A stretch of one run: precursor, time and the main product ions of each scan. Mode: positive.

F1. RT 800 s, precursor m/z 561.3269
{561.327 : 99%; 559.809 : 5%; 559.647 : 4%; 559.515 : 100%; 559.375 : 89%; 558.376 : 4%; 533.486 : 3%; 516.314 : 8%; 515.371 : 4%; 515.032 : 4%; 482.985 : 6%; 473.268 : 7%; 457.268 : 8%; 400.241 : 4%; 340.113 : 4%; 310.311 : 7%; 282.285 : 4%; 235.131 : 5%; 226.955 : 4%; 158.965 : 4%; 140.045 : 6%; 82.944 : 4%}

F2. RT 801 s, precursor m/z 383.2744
{383.278 : 100%; 381.399 : 6%; 381.202 : 9%; 381.168 : 10%; 364.303 : 10%; 360.923 : 8%; 341.195 : 8%; 340.071 : 10%; 339.215 : 8%; 325.161 : 5%; 314.964 : 4%; 291.164 : 8%; 285.139 : 9%; 216.922 : 13%; 199.126 : 6%; 198.862 : 4%; 188.936 : 7%; 186.919 : 9%; 101.068 : 9%; 87.043 : 18%}

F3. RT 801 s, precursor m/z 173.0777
{173.080 : 100%; 170.052 : 5%; 154.094 : 11%; 110.095 : 11%}

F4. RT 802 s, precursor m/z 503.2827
{503.282 : 100%; 501.500 : 4%; 501.340 : 10%; 501.284 : 5%; 500.282 : 4%; 496.997 : 3%; 458.278 : 2%; 457.271 : 5%; 456.491 : 3%; 445.339 : 4%; 436.974 : 4%; 420.032 : 4%; 399.238 : 2%; 367.179 : 3%; 336.829 : 3%; 286.805 : 4%; 256.935 : 4%; 243.295 : 3%; 243.152 : 4%; 220.071 : 3%; 173.017 : 3%; 117.959 : 3%}

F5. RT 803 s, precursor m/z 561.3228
{561.326 : 95%; 559.751 : 5%; 559.515 : 100%; 559.376 : 70%; 551.589 : 3%; 542.143 : 4%; 517.328 : 5%; 516.970 : 5%; 515.314 : 9%; 508.865 : 7%; 458.286 : 3%; 444.347 : 3%; 426.809 : 4%; 336.153 : 5%; 281.297 : 5%; 280.148 : 4%; 226.947 : 4%; 183.060 : 4%; 158.966 : 4%; 90.975 : 8%; 88.045 : 5%; 82.942 : 5%}

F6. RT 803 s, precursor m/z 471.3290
{471.326 : 100%; 469.386 : 7%; 469.317 : 6%; 468.553 : 3%; 468.351 : 7%; 465.724 : 2%; 451.343 : 4%; 432.982 : 5%; 409.152 : 5%; 404.199 : 4%; 369.282 : 3%; 345.038 : 5%; 322.926 : 3%; 304.971 : 3%; 301.961 : 5%; 292.247 : 2%; 276.948 : 4%; 145.088 : 4%; 87.059 : 6%}

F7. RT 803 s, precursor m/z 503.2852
{503.284 : 100%; 501.447 : 3%; 501.393 : 3%; 501.326 : 15%; 500.342 : 5%; 458.281 : 5%; 457.277 : 5%; 445.246 : 3%; 439.973 : 3%; 418.990 : 4%; 401.262 : 4%; 399.230 : 5%; 353.224 : 3%; 339.192 : 4%; 339.162 : 4%; 336.837 : 3%; 334.114 : 4%; 273.186 : 4%; 266.253 : 4%; 253.878 : 6%; 226.112 : 4%; 82.942 : 4%}

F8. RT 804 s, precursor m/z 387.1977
{387.198 : 100%; 385.256 : 41%; 385.229 : 23%; 384.016 : 3%; 342.202 : 3%; 341.174 : 6%; 339.238 : 3%; 320.025 : 3%; 311.042 : 2%; 285.165 : 2%; 283.257 : 4%; 279.119 : 3%; 216.925 : 4%; 216.825 : 5%; 184.971 : 5%; 174.091 : 3%}

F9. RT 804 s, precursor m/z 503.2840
{503.282 : 100%; 501.430 : 2%; 501.335 : 5%; 485.253 : 3%; 483.991 : 5%; 483.341 : 2%; 474.968 : 5%; 464.982 : 5%; 458.274 : 10%; 457.285 : 8%; 419.985 : 2%; 419.002 : 3%; 400.231 : 3%; 375.899 : 4%; 375.190 : 2%; 374.194 : 3%; 357.194 : 3%; 352.805 : 3%; 311.112 : 3%; 237.113 : 3%; 185.008 : 2%; 83.085 : 2%}

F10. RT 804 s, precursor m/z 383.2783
{383.278 : 100%; 381.286 : 9%; 381.204 : 12%; 381.125 : 6%; 380.302 : 6%; 346.873 : 4%; 340.203 : 6%; 340.158 : 6%; 340.005 : 7%; 338.339 : 8%; 337.222 : 11%; 318.995 : 12%; 314.935 : 6%; 288.804 : 5%; 216.931 : 8%; 184.824 : 8%; 149.129 : 8%; 117.094 : 8%; 96.920 : 8%; 87.042 : 7%; 80.945 : 9%}

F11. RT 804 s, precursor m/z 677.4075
{677.407 : 100%; 675.446 : 26%; 674.473 : 5%; 664.443 : 6%; 640.173 : 6%; 633.440 : 6%; 632.414 : 10%; 631.404 : 17%; 573.366 : 9%; 573.298 : 6%; 528.378 : 5%; 515.338 : 5%; 467.113 : 6%; 334.884 : 5%; 310.313 : 5%; 287.194 : 5%; 280.166 : 6%; 237.102 : 5%; 187.146 : 5%; 183.164 : 7%; 139.081 : 7%; 133.085 : 6%}

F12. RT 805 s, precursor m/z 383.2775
{383.278 : 100%; 341.208 : 8%; 338.332 : 8%; 269.928 : 6%; 261.146 : 5%; 246.996 : 5%; 216.925 : 6%; 151.006 : 11%; 87.041 : 3%; 80.948 : 8%}

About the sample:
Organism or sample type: Mus musculus
Instrument: maXis
Study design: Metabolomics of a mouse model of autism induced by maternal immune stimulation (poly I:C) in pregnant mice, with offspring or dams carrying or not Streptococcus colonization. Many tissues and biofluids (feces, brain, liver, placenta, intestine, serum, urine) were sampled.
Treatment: saline, no Streptococcus
Material: fluid
Project: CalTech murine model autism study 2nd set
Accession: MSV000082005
